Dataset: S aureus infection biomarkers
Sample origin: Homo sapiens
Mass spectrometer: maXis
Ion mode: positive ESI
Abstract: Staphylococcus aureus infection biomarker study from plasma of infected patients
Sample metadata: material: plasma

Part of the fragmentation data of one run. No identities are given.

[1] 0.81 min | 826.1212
622.0287 (9999); 188.0707 (4543); 623.0310 (1504); 205.0955 (1075); 189.0741 (463); 146.0586 (409); 644.0134 (247); 540.0129 (243)

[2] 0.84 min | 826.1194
622.0284 (9999); 188.0705 (4138); 623.0312 (1589); 205.0971 (1083); 189.0723 (477); 146.0609 (410); 624.0341 (204)

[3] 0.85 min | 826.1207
622.0281 (9999); 188.0701 (4365); 623.0306 (1230); 205.0968 (1150); 189.0740 (637); 146.0591 (325); 540.0082 (243); 624.0305 (208)

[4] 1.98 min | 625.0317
622.0279 (9999); 623.0316 (3325); 540.0052 (1297); 477.9885 (584); 558.0170 (569); 541.0062 (419); 393.9695 (364); 455.9888 (352)
475.9952 (338); 413.9748 (309); 331.9524 (246)

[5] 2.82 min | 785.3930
129.1024 (9999); 483.2097 (5888); 693.3397 (4111); 466.1862 (3977); 313.1822 (3276); 785.3857 (3269); 240.1291 (3054); 369.1693 (2553)
217.0774 (2344); 187.0667 (2138); 580.2756 (2076); 216.1326 (2071); 465.2108 (1929); 484.2102 (1857); 183.1501 (1678); 211.1420 (1544)
84.0803 (1504); 226.1135 (1500); 514.2579 (1490); 665.3544 (1465); 386.2046 (1406); 368.1851 (1401); 619.2919 (1393); 676.3203 (1352)
187.1415 (1312); 694.3564 (1268); 258.1102 (1258); 386.1618 (1250)

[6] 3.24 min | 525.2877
525.2848 (9999); 129.1007 (4719); 102.0544 (1601); 213.0838 (995); 185.1294 (870); 215.1387 (726); 203.0968 (563); 252.1790 (544)
226.1175 (532); 244.1093 (519); 295.1446 (513); 377.2181 (500)

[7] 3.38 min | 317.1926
317.1929 (9999); 207.0531 (3401); 251.0775 (3005); 233.0702 (2959); 277.0926 (2883); 163.0274 (2524); 315.1512 (2159); 181.0358 (1942)
189.0433 (1413); 241.0962 (1213); 161.0670 (1200); 218.1022 (889); 271.1275 (849); 252.0809 (676); 174.0720 (596); 183.0823 (542)
256.0948 (538); 196.0815 (520); 240.0873 (507); 203.0248 (489); 154.0537 (475); 177.0307 (435); 208.0508 (427); 225.0631 (418)
199.8145 (400); 152.0608 (373); 201.0192 (360); 215.0626 (355)

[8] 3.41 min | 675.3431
129.1011 (9999); 226.1177 (5234); 213.0841 (3598); 244.1301 (3557); 240.1344 (3056); 84.0802 (2666); 344.1310 (1961); 209.0910 (1950)
185.0913 (1763); 260.1999 (1168); 544.2183 (1095); 130.1050 (1059); 216.1359 (1043); 391.1976 (782); 199.0708 (731); 355.1575 (725)
475.3212 (688); 243.1708 (668); 585.2748 (662); 629.3134 (626); 247.0722 (595); 201.0826 (590); 373.1789 (590); 250.1199 (579)
585.2392 (579); 219.0792 (568); 332.1294 (563); 129.0754 (558)

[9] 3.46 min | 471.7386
296.1503 (9999); 324.1437 (7631); 110.0714 (6825); 306.1177 (4880); 159.0932 (4150); 195.0917 (2568); 297.1522 (2539); 325.1477 (2510)
453.1835 (2289); 316.1300 (2270); 173.1288 (2224); 132.1027 (2049); 170.0623 (1775); 165.0775 (1542); 86.0978 (1523); 279.1310 (1523)
288.1315 (1418); 130.0662 (1378); 307.1223 (1343); 435.1859 (1249); 169.0716 (1226); 207.0921 (1022); 216.1031 (998); 251.1371 (928)
167.0893 (911); 138.0709 (864); 181.0582 (852); 454.1928 (823)

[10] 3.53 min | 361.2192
361.2202 (9999); 233.0690 (530); 207.0598 (501); 359.1886 (448); 277.0965 (422); 251.0831 (362); 181.0392 (357); 303.1096 (198)
337.2064 (190); 321.1258 (178); 189.0421 (175); 196.0894 (153); 233.0373 (148); 307.0854 (138); 145.0993 (133); 227.1078 (133)

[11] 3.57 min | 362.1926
299.1404 (9999); 271.1451 (7763); 251.0779 (6202); 257.0050 (4301)

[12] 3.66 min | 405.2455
405.2457 (9999); 403.2246 (399); 277.0920 (375); 251.0813 (273); 207.0546 (187); 233.0720 (181); 321.1177 (156); 259.0847 (137)
403.7072 (136); 196.0892 (120); 234.0706 (113); 118.9981 (110); 189.0445 (108); 253.0789 (104); 161.0638 (94); 347.1357 (87)

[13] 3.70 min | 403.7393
207.0531 (9999); 251.0823 (9394); 233.0811 (8276); 271.1233 (7846); 260.1180 (7499); 189.0447 (7411); 132.0878 (7070); 130.0721 (6811)
129.0571 (6723); 340.2180 (6723); 374.1290 (6723)

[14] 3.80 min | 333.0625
255.1153 (9999); 227.1190 (5624); 240.0915 (2484); 241.0998 (2484); 333.0614 (2152); 212.0846 (1686); 227.0816 (1431); 213.1005 (1162)
224.0736 (1028); 331.2223 (900); 197.0762 (849); 238.0884 (830); 199.1178 (798); 256.1181 (798); 229.1036 (785); 283.1066 (779)
198.0746 (721); 200.1277 (721); 225.0696 (696); 191.0843 (671); 209.1113 (664); 268.0865 (619); 163.0941 (607); 228.1160 (581)
189.1005 (575); 226.0779 (568); 247.0800 (568); 301.1275 (549)

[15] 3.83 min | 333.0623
241.0980 (9999); 226.0718 (3349); 213.1041 (2749); 255.1117 (2224); 240.0896 (2074); 283.1076 (1982); 242.0992 (1854); 229.0971 (1483)
212.0952 (1222); 198.0784 (1221); 227.1162 (1154); 227.0791 (583); 256.1140 (516); 333.0582 (495); 284.1121 (490); 209.1064 (474)
225.0656 (472); 211.0884 (440); 199.0995 (413); 214.1034 (372); 199.1230 (366); 228.1242 (333); 200.1017 (325); 184.1146 (315)
199.0872 (314); 186.0916 (305); 185.1110 (298); 237.1039 (279)

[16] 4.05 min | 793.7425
213.0861 (9999); 284.1221 (4660); 514.1749 (4257); 339.2029 (3513); 183.1488 (2807); 211.1432 (2722); 231.0625 (1694); 764.4244 (1559)
443.1369 (1534); 228.1693 (1510); 230.1137 (1349); 515.1767 (1316); 101.0710 (1294); 425.1303 (1149); 763.9340 (1143); 214.0910 (1124)
185.0538 (1118); 185.0889 (1115); 242.1488 (1106); 203.0611 (1078); 328.1178 (1014); 256.1278 (976); 502.2895 (964); 340.2134 (949)
764.9136 (893); 298.1736 (814); 622.3055 (804); 197.1263 (764)

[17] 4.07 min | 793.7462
213.0862 (9999); 339.2027 (6708); 284.1224 (5712); 514.1837 (4069); 211.1460 (3430); 183.1472 (2925); 443.1450 (2280); 197.1280 (2251)
231.0610 (2125); 328.1152 (2052); 185.0911 (1944); 515.1761 (1866); 763.9233 (1764); 764.4318 (1695); 228.1688 (1521); 230.1162 (1350)
169.1297 (1238); 203.0641 (1111); 298.1723 (1077); 425.1242 (1048); 254.1494 (980); 185.0537 (906); 340.2049 (906); 209.0971 (882)
184.1543 (809); 496.1741 (799); 285.1232 (794); 755.9213 (789)

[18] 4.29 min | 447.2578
447.2565 (9999); 387.2324 (3064); 345.2011 (523); 388.2365 (523); 329.1938 (426); 301.0548 (352); 387.1393 (326); 211.0661 (278)
95.0614 (268); 136.0381 (261); 299.1511 (255); 234.8531 (249); 255.2071 (249)

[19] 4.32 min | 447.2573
447.2561 (9999); 387.2369 (3051); 388.2390 (862); 221.0478 (614); 389.2453 (565); 213.1137 (470); 287.1443 (396); 329.2007 (396)
390.2281 (392); 238.9237 (355); 191.0056 (326); 263.2619 (322); 239.0527 (317); 271.1435 (317)

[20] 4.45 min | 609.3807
609.3795 (9999); 180.1007 (2027); 303.1691 (1015); 358.1865 (851); 357.1895 (590); 607.3553 (581); 359.1842 (449); 181.1073 (437)
159.1127 (359); 371.0882 (242); 547.3330 (227); 255.1985 (224); 567.1984 (224); 145.0919 (220); 129.0630 (198); 317.1337 (198)
304.1651 (195); 480.2183 (195); 445.1325 (193); 414.2984 (190); 138.0758 (188)

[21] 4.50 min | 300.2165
128.0695 (9999); 142.0858 (6659); 100.0734 (3000); 188.0920 (2054); 129.0756 (1290); 225.1031 (1108); 143.0896 (1097); 254.2169 (721)
212.1324 (713); 300.2188 (574); 142.0576 (449); 101.0743 (438); 271.1391 (388); 102.0816 (384); 95.0832 (306)

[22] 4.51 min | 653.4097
653.4043 (9999); 255.2059 (1017); 651.3993 (765); 177.1170 (726); 332.1298 (648); 445.1584 (615); 120.0807 (551); 274.0844 (551)
381.1566 (531)

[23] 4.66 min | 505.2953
505.2981 (9999); 445.2810 (1125); 446.3038 (502)

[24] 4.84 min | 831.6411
343.2082 (9999); 344.2131 (2510); 277.1215 (2496); 215.1392 (2489); 187.1413 (1775); 217.1326 (1579); 245.1284 (1371); 328.2188 (1248)
358.2122 (1219); 207.1089 (1111); 240.0917 (1068); 120.0791 (1053); 213.1575 (988); 247.1397 (945); 159.0864 (887); 272.1809 (873)
248.1489 (815); 429.3011 (815); 261.1589 (801); 360.2187 (757); 287.1093 (721); 339.1672 (721); 325.1948 (707); 604.3531 (707)
545.2740 (700); 201.0851 (693); 740.3626 (678); 199.1468 (657)

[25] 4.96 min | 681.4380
681.4435 (9999); 299.1377 (5927); 429.1639 (3972); 207.1080 (1903); 300.1435 (1544); 411.1481 (1209); 301.1448 (1200); 430.1645 (961)
120.0797 (827); 622.0261 (726); 159.0921 (722); 369.1368 (660); 152.0768 (597); 268.1360 (578); 323.1109 (559); 141.0682 (526)
191.0730 (473); 207.0874 (473); 284.1399 (468); 393.1471 (449); 213.0952 (440); 266.1351 (440); 319.1415 (430); 136.0779 (420)
258.9809 (420); 286.1299 (420); 529.2159 (420); 317.1092 (416)

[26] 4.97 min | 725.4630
725.4681 (9999); 159.0916 (1437); 129.1036 (788); 165.0537 (394); 291.1190 (363); 185.1655 (356); 227.0705 (356); 235.1155 (312)
141.0688 (298); 327.1272 (298); 149.1062 (281)

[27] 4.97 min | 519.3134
519.3130 (9999); 459.2873 (2489); 345.2400 (977); 460.2955 (551); 165.1301 (457); 268.9314 (420)

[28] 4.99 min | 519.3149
519.3160 (9999); 459.2985 (4021); 460.3017 (1009); 471.3224 (578); 169.0700 (511); 265.9953 (498); 311.0992 (498); 199.0945 (492)
350.2599 (486)

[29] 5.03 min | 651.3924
651.3900 (9999); 130.0637 (937); 299.1320 (778); 301.1220 (618); 591.3869 (607); 219.1344 (596); 285.1301 (585); 190.0871 (574)
286.1453 (551); 159.1231 (529); 592.3749 (524); 110.0707 (507); 137.0774 (491); 159.0914 (469); 270.1045 (463); 176.1134 (452)
649.2640 (447); 300.1490 (441); 479.2489 (441)

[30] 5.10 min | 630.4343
299.1395 (9999); 427.1434 (1803); 301.1216 (1527); 300.1412 (1389); 327.1346 (1177); 429.1677 (1064); 271.1413 (847); 285.1188 (690)
286.1346 (690); 101.0582 (685); 143.1041 (685); 255.1142 (685); 283.1079 (650); 207.1092 (616); 319.1367 (611); 317.1075 (606)
284.1160 (601); 205.0925 (542); 299.0847 (532); 571.2445 (517); 136.0783 (512); 177.0843 (512); 273.1304 (483); 229.1022 (478)
271.1102 (468); 227.1129 (458); 515.2241 (453); 103.0730 (433)

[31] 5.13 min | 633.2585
299.1390 (9999); 301.1195 (4272); 283.1090 (2785); 300.1408 (2372); 255.1113 (2208); 227.1174 (1104); 302.1283 (1004); 317.1141 (890)
273.1225 (876); 284.1107 (862); 271.1111 (833); 429.1732 (819); 315.1374 (805); 425.1235 (776); 191.1207 (741); 309.1232 (741)
285.1216 (734); 303.1260 (726); 241.0941 (720); 339.1377 (720); 443.1321 (705); 257.1283 (691); 426.1462 (677); 110.0739 (641)
267.1460 (627); 287.1367 (627); 148.0740 (619); 298.1176 (598)

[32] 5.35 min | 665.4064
665.4050 (9999); 120.0800 (3071); 622.0297 (2959); 213.0858 (2269); 129.0992 (1942); 315.1364 (1720); 299.1377 (1597); 187.1071 (1221)
623.0218 (1017); 240.1268 (937); 199.1099 (851); 300.1490 (801); 314.1353 (801); 375.1632 (672); 555.2922 (598); 357.2045 (586)
257.0785 (579); 461.2334 (536); 239.1241 (530); 249.1244 (512); 140.0149 (506); 170.0767 (499); 569.2511 (493); 361.6712 (487)
386.2373 (487); 451.0046 (487); 270.1098 (481); 233.0909 (475)

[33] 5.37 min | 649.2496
299.1389 (9999); 300.1420 (2225); 429.1619 (615); 327.1305 (608); 326.1289 (583); 301.1148 (526); 255.1131 (448); 271.1431 (423)
428.1476 (406); 301.1527 (356); 233.0930 (341); 649.2551 (335); 299.0897 (303); 286.1415 (251); 283.1091 (242); 284.1292 (229)
297.1319 (227); 159.0917 (223); 298.1316 (217); 130.0664 (213); 341.1110 (211); 266.1096 (200)

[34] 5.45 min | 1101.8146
416.2144 (9999); 248.1224 (5947); 136.0747 (5292); 398.2031 (3364); 120.0793 (3354); 270.1441 (2522); 417.2151 (2215); 440.2156 (2173)
230.1121 (1369); 147.0755 (1306); 702.3391 (1262); 201.1203 (1053); 231.0946 (1050); 400.2162 (1000); 441.2151 (990); 216.0958 (972)
212.1002 (906); 944.4751 (882); 544.2740 (879); 399.2022 (867); 173.1263 (832); 703.3484 (804); 269.1189 (778); 422.1990 (762)
234.1227 (754); 130.0504 (736); 169.0985 (731); 311.1629 (728)

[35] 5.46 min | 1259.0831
416.2120 (9999); 248.1239 (4287); 417.2140 (2732); 440.2128 (2429); 398.1996 (1793); 147.0767 (1739); 270.1417 (1439); 120.0829 (1041)
399.2034 (999); 129.1008 (967); 169.0976 (951); 230.1130 (865); 544.2676 (800); 101.0717 (772); 136.0711 (769); 702.3342 (712)
545.2681 (638); 269.1240 (635); 249.1309 (582); 645.3205 (556); 300.1877 (539); 455.2263 (505); 441.2205 (502); 319.1587 (496)
366.1361 (477); 251.1081 (474); 330.1679 (446); 815.4214 (431)

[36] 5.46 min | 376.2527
302.1873 (9999); 292.2033 (7575); 209.1302 (7210); 293.1869 (4649); 262.2564 (3989); 275.1749 (3057); 218.1304 (2590); 219.1145 (1176)
358.2546 (1115); 208.1484 (1034); 125.0718 (969); 126.0546 (858); 294.1870 (743); 210.1188 (666); 303.1922 (663); 211.1252 (644)
276.1841 (529); 262.2205 (467); 275.0667 (360); 343.2273 (345); 262.1699 (341); 292.1456 (333); 124.1152 (322); 359.2581 (310)
107.0885 (306); 332.2116 (306); 267.1282 (303)

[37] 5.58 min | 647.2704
299.1398 (9999); 300.1418 (1904); 647.2704 (1688); 441.1677 (1249); 255.1132 (1138); 299.1060 (1085); 301.1161 (969); 190.0843 (804)
413.1722 (725); 443.1873 (642); 205.0967 (632); 327.1323 (618); 329.1608 (510); 283.1417 (457); 207.1107 (434); 442.1799 (425)
331.1257 (406); 159.0941 (399); 397.1694 (397); 326.1271 (383); 383.1602 (376); 515.2355 (370); 226.1079 (365); 271.1087 (330)
301.1610 (327); 285.1230 (323); 217.1005 (319); 286.1283 (314)

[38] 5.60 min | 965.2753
288.1570 (9999); 136.0751 (9525); 120.0802 (8940); 169.0972 (4631); 129.1009 (3405); 440.2095 (2883); 216.0986 (2697); 201.1249 (2531)
283.1428 (2510); 230.1130 (2296); 289.1595 (2290); 173.1280 (2279); 141.1053 (2112); 251.1015 (2048); 240.1331 (1985); 207.1120 (1957)
229.1159 (1927); 379.1664 (1864); 270.1442 (1795); 223.1111 (1616); 187.1112 (1576); 383.2044 (1576); 217.0975 (1518); 399.1889 (1496)
191.1041 (1416); 121.0845 (1393); 441.2187 (1363); 292.1300 (1357)

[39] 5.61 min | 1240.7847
288.1550 (9999); 169.0963 (2583); 440.2131 (2221); 289.1566 (2074); 416.2108 (1950); 136.0754 (1622); 120.0794 (1514); 270.1437 (1317)
101.0715 (918); 129.1010 (796); 398.2035 (788); 417.2178 (756); 216.1014 (720); 141.1014 (702); 441.2180 (658); 269.1208 (646)
234.1228 (603); 283.1393 (577); 400.2160 (567); 248.1221 (557); 412.2238 (555); 219.1505 (551); 384.1944 (505); 223.1008 (500)
574.2819 (498); 209.0954 (490); 687.3611 (475); 311.1516 (461)

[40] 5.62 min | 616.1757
616.1786 (9999); 557.1613 (4538); 614.1765 (1538); 558.1574 (1420); 259.0930 (629); 559.1577 (529); 455.9860 (492); 115.0832 (485)
101.0593 (479)

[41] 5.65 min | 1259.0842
416.2142 (9999); 248.1235 (2807); 417.2185 (2120); 440.2119 (1789); 270.1447 (1755); 136.0747 (1625); 147.0776 (1527); 398.2009 (1374)
169.0956 (1318); 120.0796 (1131); 129.1007 (1055); 544.2723 (1024); 702.3472 (920); 230.1148 (819); 441.2122 (651); 311.1711 (601)
422.2049 (570); 418.2247 (543); 400.2117 (530); 249.1237 (507); 288.1613 (503); 684.3332 (501); 101.0721 (500); 815.4205 (486)
216.0960 (442); 226.1183 (442); 545.2875 (435); 201.1241 (423)

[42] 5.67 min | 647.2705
313.1532 (9999); 647.2660 (3530); 299.1457 (1863); 441.1685 (1700); 315.1380 (1687); 283.1058 (1473); 340.1379 (1401); 300.1435 (1291)
255.1076 (1233); 314.1597 (1181); 443.1770 (1097); 444.1817 (993); 287.1360 (941); 341.1510 (928); 469.2869 (915); 285.1565 (856)
233.0949 (831); 281.1293 (824); 425.1702 (824); 147.0997 (779); 129.1022 (772); 315.1009 (752); 291.0987 (707); 256.1125 (688)
205.1001 (681); 229.0935 (675); 323.1360 (655); 395.1628 (655)

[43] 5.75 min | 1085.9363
288.1545 (9999); 136.0752 (5829); 120.0800 (4860); 440.2137 (3798); 169.0965 (3452); 416.2090 (2282); 270.1457 (1924); 129.1002 (1643)
289.1576 (1482); 248.1247 (1426); 230.1151 (1357); 216.0977 (1178); 556.2737 (1150); 379.1627 (1114); 101.0690 (1075); 687.3674 (1070)
191.1011 (1019); 382.2139 (984); 311.1703 (972); 201.1261 (953); 311.1374 (909); 141.0987 (895); 375.1987 (883); 398.2038 (876)
269.1264 (857); 234.1214 (839); 376.1868 (823); 441.2158 (813)

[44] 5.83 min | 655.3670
339.1771 (9999); 337.1585 (3711); 340.1818 (1727); 338.1648 (1142); 265.1041 (455); 341.1776 (432); 339.1138 (253); 361.1648 (238)

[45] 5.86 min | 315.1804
125.0236 (9999); 167.0359 (3288); 139.0399 (1084); 111.0453 (768); 126.0269 (665); 97.0281 (458); 157.0511 (451); 95.0486 (364)
169.0496 (307); 141.0563 (269)

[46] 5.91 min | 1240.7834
288.1559 (9999); 416.2157 (3047); 120.0808 (2575); 136.0744 (2348); 169.0973 (2248); 398.1979 (1424); 440.2103 (1362); 289.1585 (1305)
141.1007 (961); 248.1239 (930); 417.2163 (861); 230.1180 (844); 191.1010 (790); 311.1353 (761); 229.1190 (675); 201.1257 (673)
687.3652 (655); 129.0999 (646); 441.2150 (644); 539.2550 (629); 252.1350 (627); 101.0736 (609); 147.0744 (607); 311.1730 (607)
247.1475 (595); 173.0892 (592); 511.2515 (592); 297.1610 (566)

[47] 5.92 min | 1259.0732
416.2125 (9999); 248.1255 (4126); 440.2151 (2387); 270.1461 (2289); 398.2054 (2097); 417.2141 (1949); 136.0748 (1601); 147.0777 (1583)
169.0960 (1178); 101.0714 (1152); 702.3337 (1152); 288.1525 (1064); 230.1108 (926); 129.1003 (843); 120.0788 (782); 130.0516 (743)
311.1416 (690); 399.1921 (576); 226.1211 (557); 418.2238 (530); 422.2103 (530); 231.0900 (511); 544.2632 (496); 213.0864 (481)
441.2184 (481); 379.1618 (469); 538.2658 (461); 526.2278 (458)

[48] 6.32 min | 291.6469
184.0739 (9999); 216.9779 (5092); 190.9623 (3833); 198.9667 (2839); 104.1053 (2668); 228.9767 (2368); 136.9314 (2350); 162.9469 (1888)
154.9415 (1409); 112.9909 (1348); 98.9818 (1256); 125.0004 (1233); 167.0229 (1136); 172.9475 (1131); 149.0131 (1034); 131.0021 (988)
185.0745 (956); 86.0960 (947); 118.9185 (909); 180.9546 (748); 192.9536 (715); 229.9852 (702); 201.0416 (545); 134.9976 (508)
226.0061 (508); 186.0796 (494); 105.0664 (485); 240.0994 (480)

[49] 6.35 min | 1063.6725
520.3395 (9999); 544.3397 (9355); 184.0729 (4516); 545.3429 (2749); 521.3431 (2590); 104.1064 (2134); 1063.6720 (1999); 542.3217 (749)
502.3294 (507); 526.3288 (475); 522.3458 (457); 546.3456 (451); 483.2487 (305); 185.0762 (250); 543.3261 (240)

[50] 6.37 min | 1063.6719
520.3401 (9999); 544.3398 (9154); 184.0729 (5537); 104.1065 (3286); 542.3221 (3278); 545.3434 (2890); 521.3428 (2790); 483.2481 (1385)
1063.6711 (1317); 543.3257 (976); 502.3298 (501); 526.3313 (494); 546.3466 (458); 522.3460 (411); 484.2510 (402); 185.0768 (268)
1061.6548 (264); 105.1102 (231)

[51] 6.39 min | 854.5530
483.2476 (9999); 542.3225 (9877); 104.1062 (3667); 543.3246 (2729); 484.2507 (2235); 146.9816 (535); 544.3240 (463); 485.2535 (391)
337.2723 (301); 105.1094 (282)
